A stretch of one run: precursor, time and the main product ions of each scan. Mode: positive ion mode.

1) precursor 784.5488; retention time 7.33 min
784.5494 = 0.06
781.9705 = 0.07
768.5101 = 0.08
686.4277 = 0.11
685.4308 = 0.09
607.3923 = 0.08
599.5070 = 0.07
551.3292 = 0.06
496.3632 = 0.05
495.2588 = 0.18
495.1401 = 0.06
452.2792 = 0.07
403.4006 = 0.06
313.2051 = 0.08
301.2107 = 0.07
248.1227 = 0.07
219.1715 = 0.06
179.9845 = 0.07
125.1072 = 0.07
124.0894 = 0.19
123.0967 = 0.24
122.0969 = 1.00
117.9422 = 0.07
117.9054 = 0.07
108.8622 = 0.06
107.9710 = 0.06
107.0754 = 0.12
106.0625 = 0.06

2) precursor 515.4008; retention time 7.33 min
513.2749 = 0.77
512.3510 = 0.23
512.2834 = 0.89
507.6765 = 0.72
496.3632 = 0.58
477.2924 = 0.53
458.3522 = 0.47
422.5177 = 0.64
415.8066 = 0.87
395.1327 = 0.66
374.1771 = 0.57
361.3191 = 0.64
339.9702 = 0.57
338.8702 = 0.51
336.7887 = 0.68
284.8537 = 0.62
277.6973 = 0.47
257.2434 = 0.70
256.2548 = 0.26
239.2374 = 0.41
237.1242 = 0.89
190.8729 = 0.85
171.9797 = 0.43
163.1412 = 0.72
133.0889 = 0.66
121.0993 = 1.00

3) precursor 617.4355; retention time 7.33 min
609.3175 = 0.54
608.8263 = 0.50
602.9377 = 0.35
594.4205 = 0.91
592.2002 = 0.63
575.2886 = 0.72
573.4379 = 0.93
572.3994 = 0.70
571.4141 = 0.41
569.8927 = 0.59
555.5028 = 0.89
546.3188 = 0.81
507.3805 = 0.50
485.2827 = 0.69
477.2793 = 1.00
402.2461 = 0.65
401.2648 = 0.63
349.1172 = 0.65
331.1837 = 0.54
311.8399 = 0.80
299.7221 = 0.44
231.7911 = 0.30
175.1287 = 0.85
165.0942 = 0.61
158.9736 = 0.98

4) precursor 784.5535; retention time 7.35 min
781.9984 = 0.10
766.5142 = 0.11
686.4567 = 0.14
685.4303 = 0.20
663.4736 = 0.12
663.4355 = 0.10
608.8312 = 0.10
607.3972 = 0.13
572.1518 = 0.10
552.3256 = 0.10
551.3074 = 0.12
495.2592 = 0.16
474.2882 = 0.10
452.2902 = 0.10
439.1975 = 0.23
317.0668 = 0.10
193.1426 = 0.11
124.0876 = 0.21
123.0921 = 0.49
122.0974 = 1.00
119.1318 = 0.11
111.1101 = 0.10
107.0701 = 0.28
106.0727 = 0.10
104.9769 = 0.10
97.8940 = 0.12
92.0029 = 0.10
82.8719 = 0.12

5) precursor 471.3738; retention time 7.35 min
469.4504 = 0.80
469.3512 = 1.00
466.4108 = 0.30
466.2561 = 0.34
439.9124 = 0.59
435.3741 = 0.23
409.3788 = 0.50
389.2206 = 0.55
364.2988 = 0.87
363.1942 = 0.46
362.2276 = 0.55
362.1869 = 0.75
306.1158 = 0.89
298.7031 = 0.55
288.2971 = 1.00
287.8444 = 0.87
278.0855 = 0.75
250.0715 = 0.73
242.8497 = 0.41
236.0466 = 0.50
225.8512 = 0.61
215.9628 = 0.84
201.9962 = 0.63
184.8796 = 0.61

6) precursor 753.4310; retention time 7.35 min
750.9885 = 0.15
713.3844 = 0.29
712.3839 = 0.32
712.2742 = 0.13
711.3805 = 0.98
711.1220 = 0.14
710.3764 = 0.74
709.3807 = 1.00
704.3447 = 0.12
694.4022 = 0.13
694.3375 = 0.15
693.3424 = 0.39
687.4420 = 0.20
686.4793 = 0.32
686.4310 = 0.42
685.4355 = 0.99
683.3853 = 0.14
662.6039 = 0.14
653.3206 = 0.13
647.4187 = 0.13
632.4466 = 0.14
607.4024 = 0.13
515.1253 = 0.12
494.9542 = 0.12
439.1952 = 0.12
337.0810 = 0.12
253.0913 = 0.12
174.1345 = 0.12

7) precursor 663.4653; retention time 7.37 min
607.3906 = 0.08
552.3287 = 0.17
551.3268 = 0.41
497.2737 = 0.05
496.2685 = 0.32
495.2654 = 1.00
441.2075 = 0.05
440.2075 = 0.16
439.2038 = 0.66
384.1425 = 0.18
383.1416 = 0.68
328.0811 = 0.05
327.0794 = 0.26
307.1093 = 0.07
251.0471 = 0.08

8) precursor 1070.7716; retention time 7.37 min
703.4387 = 0.04
687.4391 = 0.09
686.4360 = 0.39
685.4338 = 1.00
362.3033 = 0.08
251.1760 = 0.05
250.1766 = 0.30
221.1761 = 0.12
220.1750 = 0.06
164.1029 = 0.05

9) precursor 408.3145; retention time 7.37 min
394.2348 = 0.30
367.1149 = 0.37
344.1330 = 0.31
320.8199 = 0.24
314.1742 = 0.41
308.2406 = 0.33
287.2467 = 0.24
279.1516 = 0.34
276.1801 = 0.29
250.1692 = 0.41
222.1692 = 0.12
221.1764 = 0.34
213.1000 = 0.27
206.1540 = 1.00
201.0043 = 0.36
178.1121 = 0.29
150.0934 = 0.60
142.9307 = 0.14
136.0764 = 0.31
123.0431 = 0.44
108.0330 = 0.23

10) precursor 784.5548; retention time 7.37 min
782.5208 = 0.08
756.5011 = 0.07
705.2899 = 0.06
686.4435 = 0.07
685.4387 = 0.10
647.4039 = 0.06
607.3903 = 0.09
552.3417 = 0.07
497.3077 = 0.06
496.2621 = 0.06
495.2681 = 0.26
409.2616 = 0.07
394.2308 = 0.08
385.9289 = 0.06
383.1468 = 0.07
383.1227 = 0.06
377.0735 = 0.06
370.7006 = 0.06
239.0402 = 0.07
125.0822 = 0.06
124.0887 = 0.13
123.0945 = 0.20
122.0973 = 1.00
122.0252 = 0.08
120.0175 = 0.06
110.1157 = 0.07
107.0708 = 0.13
102.1011 = 0.06

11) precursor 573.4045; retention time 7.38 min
571.4468 = 0.44
571.3660 = 0.79
570.8618 = 1.00
570.5338 = 0.35
570.4102 = 0.45
567.5000 = 0.48
565.2170 = 0.42
557.4883 = 0.58
545.7602 = 0.77
527.3870 = 0.42
524.1122 = 0.40
513.1797 = 0.61
457.2233 = 0.45
446.1496 = 0.65
413.2493 = 0.50
408.2234 = 0.63
397.9820 = 0.60
302.2113 = 0.82
291.2001 = 0.55
285.2096 = 0.63
283.2634 = 0.73
270.7463 = 0.32
232.0056 = 0.52
227.1930 = 0.77
164.9739 = 0.32
137.1325 = 0.47
125.1404 = 0.56
123.1137 = 0.60

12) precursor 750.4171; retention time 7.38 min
713.3810 = 0.17
712.3760 = 0.45
711.3840 = 0.40
710.3795 = 0.55
709.3757 = 1.00
708.7562 = 0.09
708.4277 = 0.09
695.3416 = 0.15
694.3495 = 0.12
693.3478 = 0.25
686.4440 = 0.20
685.4319 = 0.48
668.4720 = 0.10
655.3188 = 0.11
653.3167 = 0.12
637.2751 = 0.15
493.9092 = 0.10
489.1731 = 0.09
473.2480 = 0.09
375.6526 = 0.12
353.0773 = 0.09
351.0645 = 0.10
319.0649 = 0.10
266.0705 = 0.09
247.1828 = 0.12
229.0658 = 0.11
173.1220 = 0.10
142.9616 = 0.10

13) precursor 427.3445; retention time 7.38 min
425.2217 = 0.53
389.8173 = 0.39
377.9823 = 0.82
370.2639 = 0.65
356.1807 = 0.67
350.2483 = 0.47
321.0232 = 0.82
315.1698 = 0.78
246.2263 = 0.80
168.2003 = 0.24
159.1316 = 0.94
155.9740 = 0.16
148.1092 = 1.00
139.1066 = 0.78
135.1146 = 0.67
131.9455 = 0.61
130.0775 = 0.96

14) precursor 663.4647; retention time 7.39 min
608.3876 = 0.07
607.3889 = 0.10
552.3298 = 0.15
551.3281 = 0.32
497.2749 = 0.06
496.2685 = 0.38
495.2654 = 0.95
441.2092 = 0.08
440.2065 = 0.35
439.2030 = 1.00
385.1451 = 0.04
384.1432 = 0.18
383.1412 = 0.84
328.0829 = 0.06
327.0786 = 0.33
307.1097 = 0.06
251.0466 = 0.11
147.1160 = 0.06

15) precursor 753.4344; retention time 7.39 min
714.4001 = 0.13
713.4030 = 0.14
712.3851 = 0.30
711.3787 = 0.87
710.3799 = 0.60
709.3768 = 0.69
697.2894 = 0.13
695.3474 = 0.23
694.3478 = 0.15
693.3440 = 0.14
692.8920 = 0.12
691.9233 = 0.13
687.4457 = 0.13
686.4350 = 0.47
685.4291 = 1.00
685.2435 = 0.12
647.4194 = 0.14
586.3876 = 0.13
496.2920 = 0.13
440.2169 = 0.12
403.1925 = 0.13
383.1464 = 0.14
317.0373 = 0.12
311.9136 = 0.12
272.0776 = 0.13
207.0252 = 0.16
108.0889 = 0.16
94.0677 = 0.24

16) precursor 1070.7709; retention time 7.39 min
1067.5914 = 0.07
1032.5527 = 0.07
687.4434 = 0.17
686.4457 = 0.34
685.4316 = 1.00
413.2545 = 0.08
411.1726 = 0.07
410.3899 = 0.07
409.2336 = 0.07
363.2812 = 0.08
358.2874 = 0.13
321.1981 = 0.06
294.0636 = 0.08
266.1779 = 0.14
261.9797 = 0.07
252.8773 = 0.07
250.1725 = 0.11
245.8736 = 0.08
222.1810 = 0.07
221.1773 = 0.15
206.1487 = 0.08
194.1118 = 0.08
179.1310 = 0.06
175.9513 = 0.08
153.1582 = 0.09
117.0920 = 0.08
109.0511 = 0.08
108.0496 = 0.09

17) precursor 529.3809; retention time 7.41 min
527.6176 = 0.59
527.4850 = 0.86
527.4348 = 0.45
526.5164 = 0.67
523.8528 = 0.47
500.3439 = 0.67
498.3115 = 0.53
495.3303 = 0.61
488.3476 = 0.53
487.3321 = 0.88
484.3665 = 0.69
483.3377 = 0.63
461.4593 = 0.57
447.4708 = 0.73
445.3010 = 0.49
440.2796 = 0.51
389.2950 = 0.49
364.0365 = 0.51
361.1373 = 0.75
327.3122 = 0.49
324.2121 = 1.00
311.1162 = 0.63
297.1261 = 0.84
286.1112 = 0.86
182.1187 = 0.65
172.0266 = 0.67
124.9380 = 0.71
101.0540 = 0.69

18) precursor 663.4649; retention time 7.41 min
608.3892 = 0.04
607.3901 = 0.14
552.3288 = 0.21
551.3270 = 0.41
497.2726 = 0.07
496.2681 = 0.40
495.2657 = 1.00
440.2057 = 0.33
439.2020 = 0.82
384.1417 = 0.18
383.1399 = 0.66
328.0813 = 0.09
327.0778 = 0.29
307.1107 = 0.11
251.0477 = 0.12
147.1168 = 0.06

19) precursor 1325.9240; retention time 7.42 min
783.0052 = 0.05
686.4467 = 0.06
685.4251 = 0.08
665.4539 = 0.17
664.4573 = 0.62
663.4516 = 0.82
663.3629 = 0.05
615.2562 = 0.05
609.4082 = 0.07
609.3939 = 0.06
608.3969 = 0.36
607.3857 = 0.84
600.8375 = 0.05
553.3335 = 0.06
552.3297 = 0.31
551.3306 = 0.73
497.2716 = 0.06
496.3945 = 0.05
496.2686 = 0.26
495.2622 = 1.00
473.9584 = 0.06
454.0201 = 0.05
439.1977 = 0.14
409.4347 = 0.06
352.1355 = 0.06
339.9515 = 0.06
308.7859 = 0.05
274.1760 = 0.04

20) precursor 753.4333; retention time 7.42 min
712.3845 = 0.38
711.3769 = 1.00
710.3851 = 0.47
709.3768 = 0.52
696.3467 = 0.16
695.3501 = 0.14
694.3562 = 0.15
693.3439 = 0.26
686.4371 = 0.54
685.4321 = 0.67
653.3252 = 0.13
647.3077 = 0.11
645.3040 = 0.10
629.9957 = 0.10
611.0130 = 0.10
607.4008 = 0.10
583.6579 = 0.10
582.2499 = 0.11
521.2274 = 0.16
447.1507 = 0.10
387.2143 = 0.10
353.7994 = 0.15
330.1736 = 0.11
271.0673 = 0.09
265.2206 = 0.11
225.1337 = 0.11
94.0832 = 0.12
94.0684 = 0.16

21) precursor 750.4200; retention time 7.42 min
712.3792 = 0.21
711.3842 = 0.37
710.3807 = 0.47
709.3776 = 1.00
696.3637 = 0.08
695.3487 = 0.08
694.3548 = 0.18
694.3199 = 0.07
693.3509 = 0.22
691.9198 = 0.06
687.4557 = 0.06
686.4413 = 0.17
685.4344 = 0.43
677.3210 = 0.07
655.3143 = 0.09
636.4012 = 0.06
632.4810 = 0.10
573.0179 = 0.07
554.8598 = 0.07
489.1833 = 0.07
389.2516 = 0.07
387.2093 = 0.07
317.0630 = 0.07
305.2324 = 0.08
250.1204 = 0.07
234.8645 = 0.07
189.1525 = 0.06
138.1108 = 0.07

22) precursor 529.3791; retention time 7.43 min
527.7866 = 0.16
527.4254 = 0.94
527.3157 = 0.77
526.0368 = 0.19
525.2747 = 1.00
500.4194 = 0.31
500.3259 = 0.73
498.0269 = 0.21
483.3856 = 0.74
451.8048 = 0.76
443.3039 = 0.13
428.0706 = 0.73
398.7487 = 0.65
368.0040 = 0.48
340.7961 = 0.34
329.2304 = 0.44
270.2749 = 0.68
212.7950 = 0.63
206.0726 = 0.77

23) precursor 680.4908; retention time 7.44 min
664.4618 = 0.04
663.4484 = 0.11
609.4057 = 0.06
608.3920 = 0.14
607.3922 = 0.28
553.3344 = 0.04
552.3257 = 0.16
551.3271 = 0.46
497.2699 = 0.09
496.2663 = 0.33
495.2642 = 1.00
440.2051 = 0.18
439.2032 = 0.73
384.1446 = 0.14
383.1405 = 0.47
327.0776 = 0.17
307.1059 = 0.05
251.0495 = 0.04

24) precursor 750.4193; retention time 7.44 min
747.4026 = 0.11
746.7444 = 0.10
713.3780 = 0.10
712.3808 = 0.22
711.3759 = 0.45
710.3785 = 0.64
709.3802 = 1.00
705.6382 = 0.08
696.3403 = 0.08
695.3597 = 0.10
694.3593 = 0.13
693.3484 = 0.17
686.4456 = 0.14
685.4306 = 0.61
685.1281 = 0.08
655.3198 = 0.10
654.3171 = 0.12
653.3205 = 0.14
631.4623 = 0.10
631.4062 = 0.15
551.3276 = 0.10
523.2237 = 0.09
489.1698 = 0.13
487.1558 = 0.10
396.2128 = 0.08
331.1505 = 0.08
259.0657 = 0.10
191.1394 = 0.08

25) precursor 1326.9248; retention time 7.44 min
686.4311 = 0.05
684.4250 = 0.06
665.5724 = 0.05
665.4639 = 0.13
664.4536 = 0.56
663.4492 = 1.00
610.4095 = 0.06
609.4835 = 0.05
609.3928 = 0.09
608.3920 = 0.40
607.3923 = 0.93
598.0985 = 0.06
553.3250 = 0.07
552.3301 = 0.19
551.3263 = 0.57
547.6584 = 0.06
546.4528 = 0.05
497.2749 = 0.12
496.2677 = 0.13
496.1304 = 0.06
495.4682 = 0.05
495.2619 = 0.91
441.2110 = 0.15
439.1982 = 0.13
398.2676 = 0.05
332.2416 = 0.05
270.9819 = 0.05
220.8243 = 0.07

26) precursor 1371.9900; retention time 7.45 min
713.4144 = 0.12
710.9297 = 0.13
709.5210 = 0.27
708.5088 = 0.30
686.3986 = 0.19
685.4207 = 0.32
665.4582 = 0.15
664.4583 = 0.51
663.4503 = 1.00
663.3254 = 0.13
662.4491 = 0.13
657.3976 = 0.17
654.9403 = 0.13
608.3940 = 0.59
607.3948 = 0.78
568.3913 = 0.14
551.4563 = 0.12
551.3273 = 0.65
546.2946 = 0.14
503.0002 = 0.14
496.2726 = 0.32
495.2780 = 0.43
489.8039 = 0.12
486.7561 = 0.13
303.8741 = 0.14
296.8994 = 0.13
265.9599 = 0.12
226.9581 = 0.14

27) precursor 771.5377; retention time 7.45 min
769.5244 = 0.13
757.5190 = 0.13
686.4218 = 0.19
685.4365 = 0.20
676.6008 = 0.12
607.3737 = 0.11
554.3485 = 0.13
551.3290 = 0.18
497.2807 = 0.15
495.2500 = 0.23
494.4664 = 0.11
480.2921 = 0.16
447.7271 = 0.13
430.2762 = 0.13
406.0786 = 0.13
383.1421 = 0.11
291.2169 = 0.13
271.0835 = 0.13
246.9480 = 0.14
226.9529 = 0.16
219.1004 = 0.12
216.1351 = 0.13
209.8726 = 0.11
197.0033 = 0.12
175.1337 = 0.15
156.0907 = 0.13
109.0766 = 0.31
108.0830 = 1.00

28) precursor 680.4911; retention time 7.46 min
664.4568 = 0.05
663.4514 = 0.07
609.3799 = 0.05
608.3924 = 0.10
607.3896 = 0.18
552.3297 = 0.18
551.3290 = 0.55
497.2710 = 0.07
496.2691 = 0.37
495.2656 = 1.00
441.2121 = 0.09
440.2096 = 0.27
439.2019 = 0.79
384.1461 = 0.11
383.1404 = 0.53
328.0780 = 0.07
327.0765 = 0.13
307.1080 = 0.05

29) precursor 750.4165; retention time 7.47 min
727.4877 = 0.11
714.4802 = 0.12
713.3959 = 0.28
712.3844 = 0.21
711.3760 = 0.67
710.3813 = 0.75
709.3801 = 1.00
696.3613 = 0.15
695.3455 = 0.14
694.3679 = 0.13
694.3296 = 0.15
693.3531 = 0.33
691.9079 = 0.11
686.4327 = 0.18
685.4366 = 0.57
667.4233 = 0.15
654.3495 = 0.14
653.3270 = 0.25
569.1849 = 0.12
547.0447 = 0.12
508.1609 = 0.12
487.1810 = 0.15
447.1637 = 0.11
439.2177 = 0.18
415.2710 = 0.11
391.0761 = 0.11
237.1088 = 0.13
223.1465 = 0.11

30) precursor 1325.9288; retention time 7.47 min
949.6320 = 0.06
686.4553 = 0.05
669.3580 = 0.05
666.4662 = 0.13
665.4519 = 0.22
664.4537 = 0.46
663.6238 = 0.06
663.4516 = 1.00
662.1480 = 0.06
610.3987 = 0.09
609.3881 = 0.11
608.3876 = 0.22
607.3916 = 0.75
607.2744 = 0.06
562.1744 = 0.05
560.7925 = 0.05
553.3212 = 0.06
552.3292 = 0.18
551.3271 = 0.59
535.3723 = 0.05
499.2051 = 0.05
498.2539 = 0.07
496.2650 = 0.21
495.2661 = 0.59
439.1993 = 0.11
429.8930 = 0.05
412.9624 = 0.05
355.4114 = 0.06

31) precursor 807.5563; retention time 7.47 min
807.5456 = 1.00
765.3794 = 0.31
764.3930 = 0.20
763.4039 = 0.20
723.3815 = 0.21
720.4403 = 0.23
666.3128 = 0.22
665.3098 = 0.43
648.2746 = 0.20
610.2506 = 0.31
601.2528 = 0.20
594.2313 = 0.20
593.2225 = 0.20
592.2255 = 0.20
591.3412 = 0.21
537.1790 = 0.27
437.2448 = 0.23
403.0848 = 0.20
357.1658 = 0.20
296.8896 = 0.19
197.9770 = 0.21
184.8943 = 0.24
155.0781 = 0.21
150.1241 = 0.20
148.0948 = 0.31
147.0899 = 0.23
147.0576 = 0.20
144.0800 = 0.36

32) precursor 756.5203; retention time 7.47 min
735.4920 = 0.16
721.5145 = 0.13
713.7356 = 0.13
713.3905 = 0.14
712.3845 = 0.28
712.2741 = 0.13
711.3795 = 0.33
687.4399 = 0.34
686.4373 = 0.65
685.4293 = 1.00
671.6875 = 0.17
662.4502 = 0.12
623.9861 = 0.12
562.3679 = 0.12
544.0556 = 0.16
495.2633 = 0.21
483.6749 = 0.12
430.3016 = 0.14
426.7420 = 0.13
406.2236 = 0.14
397.2521 = 0.13
367.2297 = 0.19
357.1996 = 0.12
335.3001 = 0.16
309.8678 = 0.13
254.1119 = 0.13
133.8407 = 0.13
94.0668 = 0.25

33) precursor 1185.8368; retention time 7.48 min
918.4592 = 0.09
796.5977 = 0.09
718.2677 = 0.10
701.8959 = 0.12
690.0140 = 0.11
687.4377 = 0.12
686.4401 = 0.28
685.4338 = 0.50
595.1437 = 0.11
526.7177 = 0.09
525.4668 = 0.10
525.3766 = 0.10
524.3798 = 0.47
523.3765 = 1.00
523.3075 = 0.11
507.4119 = 0.10
495.6938 = 0.10
426.8900 = 0.10
385.2258 = 0.10
355.1938 = 0.10
345.0902 = 0.10
338.3767 = 0.10
337.9402 = 0.11
320.8666 = 0.09
319.7196 = 0.14
298.8690 = 0.10
226.0307 = 0.10
212.9811 = 0.10

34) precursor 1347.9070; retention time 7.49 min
687.4413 = 0.11
686.4378 = 0.37
685.4352 = 1.00

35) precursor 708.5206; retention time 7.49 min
706.9592 = 0.09
706.5085 = 0.18
705.5233 = 0.10
692.4471 = 0.09
664.4577 = 0.22
663.6595 = 0.10
663.4555 = 0.11
609.3847 = 0.11
608.4002 = 0.17
607.3908 = 0.44
553.3302 = 0.15
552.3292 = 0.32
551.3291 = 0.65
546.5327 = 0.13
495.2687 = 1.00
491.7755 = 0.11
440.4342 = 0.09
440.2000 = 0.19
439.2021 = 0.45
384.1685 = 0.09
383.1379 = 0.15
311.3094 = 0.13
309.2725 = 0.08
290.9966 = 0.10
281.1740 = 0.09
251.0374 = 0.17
239.1389 = 0.08
50.0769 = 0.09

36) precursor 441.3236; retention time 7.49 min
439.3406 = 0.34
418.0376 = 0.30
403.1830 = 0.34
395.2988 = 0.31
367.1076 = 0.34
354.6722 = 0.38
353.6635 = 0.63
353.1698 = 1.00
352.6745 = 0.72
345.0162 = 0.28
343.0192 = 0.32
336.0658 = 0.28
325.1575 = 0.37
278.0987 = 0.33
271.1200 = 0.30
270.1443 = 0.32
262.0508 = 0.32
261.0046 = 0.37
240.9798 = 0.30
224.0184 = 0.29
210.1296 = 0.32
210.0507 = 0.39
203.9867 = 0.32
199.0341 = 0.40
191.1406 = 0.39
189.8760 = 0.31
147.1115 = 0.31
128.0336 = 0.28

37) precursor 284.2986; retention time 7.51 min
282.2291 = 0.52
271.1163 = 0.55
268.1782 = 0.58
266.2781 = 0.57
247.2515 = 0.52
224.1432 = 0.47
214.2082 = 0.40
213.1492 = 0.39
203.8784 = 0.31
198.1307 = 0.64
196.1104 = 0.52
194.0894 = 0.39
193.0786 = 0.26
192.8714 = 0.44
185.1256 = 0.43
185.1067 = 0.62
171.1088 = 0.69
168.0840 = 0.52
162.0952 = 0.21
161.9230 = 0.21
120.0414 = 0.25
103.0969 = 0.52
102.0888 = 1.00
99.0849 = 0.42
98.8769 = 0.55
96.0925 = 0.55

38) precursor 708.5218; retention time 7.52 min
706.4982 = 0.46
705.5029 = 0.73
669.4548 = 0.34
663.4467 = 0.36
609.3885 = 0.29
608.3954 = 0.83
607.3880 = 0.98
553.3474 = 0.25
552.3361 = 0.46
552.2371 = 0.19
551.3253 = 0.97
528.6873 = 0.19
497.2674 = 0.23
496.2604 = 0.62
495.2663 = 1.00
489.3165 = 0.19
469.6911 = 0.18
440.2068 = 0.34
439.1996 = 0.80
423.1759 = 0.17
422.2143 = 0.18
383.1393 = 0.49
376.8183 = 0.19
363.1746 = 0.23
355.1819 = 0.19
307.1048 = 0.17
198.2064 = 0.21
150.8123 = 0.21

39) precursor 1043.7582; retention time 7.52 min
1041.1263 = 0.04
688.4544 = 0.06
687.4468 = 0.17
686.4387 = 0.55
685.4374 = 1.00
682.4062 = 0.04
533.5447 = 0.04
495.2444 = 0.07
385.2293 = 0.18
384.2844 = 0.08
383.3174 = 0.10
383.2794 = 0.14
381.3150 = 0.05
381.2316 = 0.04
159.1441 = 0.04
155.0853 = 0.04

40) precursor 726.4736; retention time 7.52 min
687.4377 = 0.10
686.4361 = 0.43
685.4345 = 1.00

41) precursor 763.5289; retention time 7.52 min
763.5329 = 0.75
761.5342 = 0.20
718.5226 = 0.20
687.7354 = 0.24
687.4338 = 0.26
686.4443 = 0.39
685.4345 = 1.00
616.8563 = 0.19
564.3747 = 0.24
524.3397 = 0.25
496.2705 = 0.24
495.4228 = 0.26
495.2582 = 0.19
467.6918 = 0.33
439.1943 = 0.44
413.0993 = 0.23
343.1219 = 0.22
280.1466 = 0.24
271.8541 = 0.20
263.2017 = 0.23
207.1195 = 0.35
205.0794 = 0.23
191.8913 = 0.26
191.1091 = 0.27
179.1894 = 0.32
102.0889 = 0.28
101.0859 = 0.24
100.0779 = 0.30

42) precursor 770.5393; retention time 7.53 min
767.8028 = 0.30
766.5404 = 0.20
728.3510 = 0.24
706.5002 = 0.19
688.4402 = 0.22
686.4469 = 0.19
685.4301 = 0.36
666.2915 = 0.19
664.4946 = 0.21
607.3774 = 0.26
598.9847 = 0.19
556.4780 = 0.25
539.1866 = 0.18
497.3073 = 0.21
454.9999 = 0.21
439.1898 = 0.19
421.9158 = 0.28
413.4634 = 0.25
310.8351 = 0.26
270.9885 = 0.24
226.9589 = 0.28
200.9901 = 0.21
164.9866 = 0.22
146.9174 = 0.19
110.0802 = 0.21
109.0747 = 0.46
108.9783 = 0.19
108.0815 = 1.00

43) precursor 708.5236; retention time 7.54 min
706.5069 = 0.41
705.5032 = 0.38
694.3277 = 0.14
687.4604 = 0.18
664.5070 = 0.15
664.4455 = 0.22
663.4537 = 0.26
663.4214 = 0.19
638.0840 = 0.14
608.4016 = 0.27
608.3724 = 0.24
607.3904 = 1.00
552.3351 = 0.36
551.3300 = 0.53
545.7971 = 0.14
497.2552 = 0.37
496.2612 = 0.77
495.2631 = 0.99
441.2569 = 0.19
439.2045 = 0.70
438.7895 = 0.14
385.1472 = 0.16
384.1379 = 0.14
383.1423 = 0.36
360.0410 = 0.16
327.0741 = 0.26
226.9589 = 0.15
221.8518 = 0.15

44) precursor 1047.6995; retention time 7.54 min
933.1248 = 0.11
691.9331 = 0.09
687.4504 = 0.23
686.4427 = 0.69
685.6667 = 0.11
685.4366 = 1.00
674.1750 = 0.10
664.4691 = 0.09
663.4522 = 0.14
551.3162 = 0.10
411.2528 = 0.10
388.2797 = 0.13
386.2361 = 0.13
386.1946 = 0.10
385.2350 = 0.50
383.2742 = 0.28
383.2161 = 0.10
382.3439 = 0.11
370.4476 = 0.10
363.7249 = 0.09
363.1709 = 0.10
336.3136 = 0.11
304.9055 = 0.10
269.8757 = 0.09
253.1448 = 0.10
250.8447 = 0.10
226.9589 = 0.10
97.0940 = 0.09

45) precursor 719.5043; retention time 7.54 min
699.4609 = 0.16
664.4742 = 0.15
658.5261 = 0.14
607.3921 = 0.57
594.9730 = 0.15
580.4932 = 0.14
552.3211 = 0.26
551.3258 = 0.40
508.0031 = 0.21
496.8859 = 0.16
496.2750 = 0.23
495.2671 = 1.00
441.2151 = 0.15
440.1990 = 0.17
439.1993 = 0.53
438.7103 = 0.14
428.4081 = 0.14
386.2377 = 0.16
384.1362 = 0.15
383.1778 = 0.19
383.1400 = 0.52
360.3280 = 0.16
327.0634 = 0.15
297.2837 = 0.17
279.7470 = 0.16
185.8820 = 0.16
184.8929 = 0.18
158.9533 = 0.17

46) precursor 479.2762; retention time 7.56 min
477.2527 = 1.00
465.6713 = 0.66
449.4599 = 0.61
442.4871 = 0.73
436.3708 = 0.47
420.2212 = 0.67
378.0984 = 0.47
363.1217 = 0.64
341.7667 = 0.52
331.9444 = 0.59
327.2615 = 0.44
319.8047 = 0.58
308.1078 = 0.63
305.8098 = 0.50
300.1906 = 0.83
296.9304 = 0.55
284.8299 = 0.83
281.0736 = 0.45
258.7968 = 0.48
251.0561 = 0.73
240.0999 = 0.67
216.1879 = 0.52
210.1266 = 0.56
210.0285 = 0.44
200.1080 = 0.70
198.1224 = 0.89
129.9844 = 0.47
109.1072 = 0.75

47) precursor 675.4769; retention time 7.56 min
673.4468 = 0.18
663.4479 = 0.25
636.6422 = 0.16
633.4573 = 0.17
630.4753 = 0.20
608.4230 = 0.17
607.3919 = 0.40
601.2766 = 0.16
590.3508 = 0.21
551.3224 = 0.39
495.2623 = 1.00
439.1996 = 0.95
414.0304 = 0.17
384.1402 = 0.17
383.1369 = 0.32
267.2079 = 0.17
259.0723 = 0.22
251.0592 = 0.17
229.9462 = 0.17
227.7753 = 0.15
226.9500 = 0.18
180.9281 = 0.18
167.0690 = 0.21
165.0864 = 0.15
158.9665 = 0.23
147.1177 = 0.17
117.0898 = 0.18
101.0640 = 0.17

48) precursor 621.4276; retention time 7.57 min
619.4794 = 0.45
619.0633 = 0.27
618.5187 = 0.37
618.4609 = 1.00
617.4669 = 0.29
591.3426 = 0.26
588.8527 = 0.30
581.3761 = 0.27
579.7313 = 0.33
551.3071 = 0.34
550.2748 = 0.42
545.5323 = 0.29
545.4811 = 0.32
535.2335 = 0.30
512.2963 = 0.32
430.2888 = 0.35
421.2295 = 0.30
410.8575 = 0.30
386.2183 = 0.35
349.2507 = 0.38
342.0979 = 0.29
340.3557 = 0.40
311.2986 = 0.29
299.7459 = 0.34
275.2811 = 0.50
177.1147 = 0.26
161.1414 = 0.32
97.0980 = 0.38

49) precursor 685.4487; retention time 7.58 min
683.4324 = 0.68
497.2621 = 0.62
441.2084 = 1.00

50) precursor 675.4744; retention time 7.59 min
673.6058 = 0.14
663.4449 = 0.47
661.4857 = 0.14
654.7766 = 0.13
607.3896 = 0.33
605.2890 = 0.13
551.3264 = 0.53
539.3292 = 0.14
523.4462 = 0.14
517.2944 = 0.19
495.2641 = 1.00
495.0768 = 0.15
492.8208 = 0.13
466.1646 = 0.14
447.2930 = 0.13
439.2018 = 0.44
427.2343 = 0.13
383.1477 = 0.39
383.1195 = 0.25
366.9351 = 0.17
327.0774 = 0.19
327.0522 = 0.13
310.3191 = 0.13
251.0472 = 0.14
226.0032 = 0.14
221.1939 = 0.18
209.1119 = 0.15
142.0941 = 0.14

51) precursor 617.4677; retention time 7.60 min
617.4600 = 1.00
615.7538 = 0.26
615.3835 = 0.30
614.4112 = 0.20
582.3545 = 0.26
570.2808 = 0.21
568.6469 = 0.20
565.8029 = 0.24
531.6104 = 0.20
522.1356 = 0.27
519.3016 = 0.21
452.1171 = 0.26
412.0558 = 0.20
383.3910 = 0.23
353.7988 = 0.26
352.7962 = 0.32
335.2919 = 0.21
321.1760 = 0.30
295.0022 = 0.26
277.0667 = 0.21
234.7299 = 0.26
222.9560 = 0.24
220.1414 = 0.21
219.1679 = 0.20
215.0915 = 0.24
185.8898 = 0.23
175.1335 = 0.30
173.0720 = 0.30

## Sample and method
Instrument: maXis
Preparation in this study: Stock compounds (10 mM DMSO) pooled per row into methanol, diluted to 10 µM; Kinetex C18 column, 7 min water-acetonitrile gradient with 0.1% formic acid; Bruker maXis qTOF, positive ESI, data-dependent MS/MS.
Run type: standard
Dose: 10 µM
Extract: methanol
Data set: NIH Pharmacologically Active Library
